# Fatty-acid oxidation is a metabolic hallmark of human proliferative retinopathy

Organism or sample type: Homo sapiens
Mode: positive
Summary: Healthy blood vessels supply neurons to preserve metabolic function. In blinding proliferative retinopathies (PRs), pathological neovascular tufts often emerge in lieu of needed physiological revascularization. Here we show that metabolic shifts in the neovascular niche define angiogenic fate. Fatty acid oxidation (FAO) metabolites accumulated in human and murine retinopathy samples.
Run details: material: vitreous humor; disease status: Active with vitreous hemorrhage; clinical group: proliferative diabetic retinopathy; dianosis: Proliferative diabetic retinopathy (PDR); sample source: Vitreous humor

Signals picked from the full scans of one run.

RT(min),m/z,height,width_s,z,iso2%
0.35,95.049,1.5e6,2,-,-
0.35,171.101,9.9e4,3,-,-
0.36,116.107,6.1e5,2,-,-
0.37,462.146,1.5e5,4,-,-
0.37,203.052,1.2e5,2,-,-
0.38,118.065,9.9e5,24,1,-
0.38,90.977,1.3e5,3,-,-
0.38,133.982,1.0e5,4,-,-
0.39,144.982,3.0e5,22,-,-
0.39,250.178,2.2e5,4,-,-
0.39,146.980,1.4e5,5,-,-
0.40,184.985,1.0e5,13,-,-
0.41,135.101,9.0e5,24,1,-
0.41,130.086,1.6e5,44,-,-
0.42,89.071,1.7e5,72,-,-
0.42,182.985,2.0e5,12,-,-
0.43,142.123,1.5e5,55,-,-
0.44,125.986,2.0e5,8,-,-
0.44,167.013,1.7e5,9,-,-
0.44,141.959,1.1e5,11,-,-
0.48,173.081,1.7e5,57,-,-
0.56,236.998,1.0e5,36,-,-
0.60,149.023,6.2e5,10,-,-
0.61,214.084,1.0e5,10,-,-
0.63,234.133,1.1e5,41,-,-
0.64,83.060,1.6e6,17,-,-
0.64,85.076,5.8e5,2,-,-
0.64,110.071,1.4e5,3,-,-
0.66,141.110,1.1e5,83,-,-
0.68,124.087,1.5e6,14,-,-
0.69,114.091,1.5e6,5,-,-
0.69,140.107,1.2e6,23,-,-
0.69,239.089,9.6e4,29,-,-
0.70,228.196,7.7e5,25,-,-
0.74,123.079,3.3e5,8,-,-
0.74,82.052,3.2e5,8,-,-
0.74,214.084,1.1e5,23,-,-
0.77,140.107,1.2e6,5,-,-
0.80,114.091,1.4e6,3,-,-
0.85,85.076,2.3e5,2,-,-
0.90,224.988,1.0e5,35,-,-
0.93,85.076,4.4e5,5,-,-
0.93,82.052,4.4e5,3,-,-
0.93,123.079,4.4e5,3,1,-
0.93,110.071,1.3e5,5,-,-
0.94,114.091,1.4e6,23,-,-
0.94,214.094,1.1e5,14,-,-
0.95,223.988,9.5e5,42,1,3
0.95,200.972,1.6e5,30,-,-
0.96,83.060,1.3e6,6,-,-
1.01,85.076,2.4e5,2,-,-
1.02,218.970,9.6e4,3,-,-
1.03,232.985,2.7e5,5,1,-
1.03,214.084,1.0e5,12,-,-
1.04,270.004,2.5e5,6,1,-
1.04,124.039,1.7e5,7,-,-
1.04,291.986,1.5e5,6,-,-
1.05,168.065,5.4e5,7,-,-
1.05,85.076,3.1e5,2,-,-
1.05,82.052,1.7e5,2,-,-
1.06,247.086,1.8e5,5,1,-
1.06,257.981,1.8e5,4,-,-
1.06,190.047,9.9e4,5,-,-
1.07,134.060,7.1e5,4,1,-
1.07,265.097,3.8e5,5,1,-
1.07,132.044,1.0e5,5,-,-
1.08,133.052,4.3e5,7,1,-
1.08,190.017,1.2e5,5,-,-
1.10,214.084,1.0e5,8,-,-
1.11,118.065,7.9e5,26,-,-
1.11,110.060,3.2e5,6,-,-
1.11,277.085,1.9e5,8,1,-
1.11,263.081,1.1e5,8,1,-
1.12,123.079,5.0e5,4,-,-
1.12,254.009,4.5e5,8,-,-
1.12,85.076,3.6e5,2,-,-
1.12,249.054,3.5e5,6,1,4
1.12,273.054,1.5e5,7,-,-
1.12,265.003,1.2e5,13,-,-
1.12,322.143,9.2e4,9,-,-
1.13,153.074,3.0e5,6,-,-
1.14,250.988,1.4e5,12,-,-
1.15,234.031,9.6e4,7,-,-
1.17,421.081,3.9e5,5,1,-
1.17,262.038,3.5e5,6,1,-
1.17,182.081,2.5e5,6,1,-
1.18,275.991,5.6e5,10,1,5
1.18,123.079,4.2e5,3,-,-
1.18,85.076,3.2e5,2,-,-
1.18,96.044,2.2e5,6,-,-
1.19,181.073,1.5e5,6,1,-
1.19,110.071,1.3e5,4,-,-
1.19,378.358,1.2e5,5,1,-
1.19,158.117,1.0e5,80,-,-
1.19,361.331,1.0e5,5,-,-
1.19,214.084,9.8e4,9,-,-
1.20,364.342,1.4e5,5,1,-
1.20,347.315,1.1e5,5,1,-
1.21,114.091,1.3e6,3,-,-
1.22,319.284,1.4e5,5,1,-
1.22,336.311,9.4e4,5,1,-
1.27,217.107,1.2e6,20,-,-
1.27,85.076,3.8e5,3,-,-
1.27,82.052,2.4e5,7,-,-
1.27,229.199,1.4e5,72,-,-
1.31,218.987,1.4e5,6,-,-
1.34,338.342,1.6e5,51,-,-
1.35,173.081,1.3e5,5,-,-
1.37,152.071,2.6e5,4,1,-
1.37,385.178,1.3e5,5,1,-
1.37,123.079,4.5e5,6,1,-
1.37,82.052,3.4e5,6,-,-
1.38,83.060,1.5e6,24,-,-
1.38,85.076,4.9e5,2,-,-
1.38,110.071,1.8e5,2,-,-
1.40,371.163,1.6e5,7,1,-
1.40,230.140,1.1e5,84,-,-
1.40,466.410,9.3e4,5,1,-
1.41,110.060,1.5e5,8,-,-
1.41,214.085,9.4e4,10,-,-
1.42,85.076,6.3e5,2,-,-
1.42,452.394,1.1e5,5,1,-
1.43,357.147,1.5e5,7,1,-
1.44,424.363,1.1e5,5,1,-
1.47,416.316,2.2e5,3,1,-
1.47,173.081,1.4e5,8,-,-
1.48,85.076,7.2e5,2,-,-
1.48,82.053,6.4e5,2,-,-
1.48,123.079,6.2e5,2,-,-
1.51,223.988,8.9e5,17,-,-
1.51,123.079,7.7e5,3,-,-
1.51,82.053,7.2e5,3,-,-
1.51,81.045,2.4e5,2,-,-
1.51,110.071,2.3e5,3,-,-
1.55,419.234,1.1e5,4,-,-
1.56,475.297,1.7e5,5,1,-
1.56,214.085,9.9e4,11,-,-
1.57,794.723,1.6e5,6,1,-
1.57,307.096,1.1e5,3,-,-
1.58,110.071,2.3e5,4,-,-
1.58,674.557,1.6e5,5,1,-
1.58,796.739,1.3e5,6,1,-
1.58,101.071,1.3e5,4,-,-
1.58,792.707,1.3e5,5,1,-
1.58,740.676,1.0e5,5,1,-
1.58,768.708,1.0e5,5,1,-
1.58,782.723,9.8e4,6,1,-
1.58,702.588,9.3e4,6,1,-
1.58,646.525,2.2e5,5,1,-
1.58,684.614,1.2e5,5,1,-
1.58,766.692,1.1e5,5,1,-
1.58,607.566,1.1e5,5,-,-
1.58,780.708,9.5e4,5,1,-
1.59,243.211,2.0e5,6,-,-
1.59,698.255,1.4e5,4,1,35
1.60,367.336,4.7e5,5,1,23
1.60,656.582,1.8e5,5,1,-
1.60,383.331,1.5e5,10,1,-
1.60,399.326,1.1e5,7,-,-
1.61,690.618,4.4e5,5,1,-
1.61,161.132,3.2e5,5,1,-
1.61,666.618,2.9e5,5,1,-
1.61,147.117,2.6e5,6,1,-
1.61,624.236,1.9e5,4,1,30
1.61,577.519,1.7e5,6,1,-
1.61,714.618,1.4e5,6,1,-
1.61,203.179,1.3e5,7,-,-
1.61,269.226,1.2e5,5,-,-
1.61,257.226,1.2e5,6,-,-
1.61,603.535,1.2e5,6,1,-
1.61,551.503,1.1e5,7,-,-
1.61,259.242,1.0e5,4,-,-
1.61,632.509,9.4e4,6,-,-
1.62,684.203,8.9e5,4,1,28
1.62,776.232,6.5e5,4,1,51
1.62,758.221,3.6e5,4,1,48
1.62,628.551,1.6e5,5,1,-
1.62,695.574,1.3e5,4,1,-
1.62,572.488,1.2e5,5,1,-
1.62,728.603,1.1e5,5,1,-
1.62,523.472,1.1e5,10,-,-
1.62,601.520,1.0e5,5,-,-
1.62,301.118,9.9e4,4,-,-
1.63,515.413,5.0e5,5,1,-
1.63,544.457,4.2e5,4,1,-
1.63,564.429,3.6e5,5,1,-
1.63,204.087,3.4e5,5,-,-
1.63,532.439,3.2e5,5,1,-
1.63,186.076,2.3e5,4,-,-
1.63,244.079,1.9e5,4,-,-
1.63,714.588,1.4e5,4,-,-
1.63,600.520,1.3e5,4,-,-
1.63,510.436,1.3e5,3,-,-
1.63,686.556,1.1e5,5,-,-
1.63,341.305,9.6e4,10,-,-
1.64,702.213,1.2e6,3,1,36
1.64,516.426,6.6e5,4,1,-
1.64,73.715,2.8e5,3,-,-
1.64,708.511,2.2e5,4,1,-
1.64,680.480,2.1e5,5,1,-
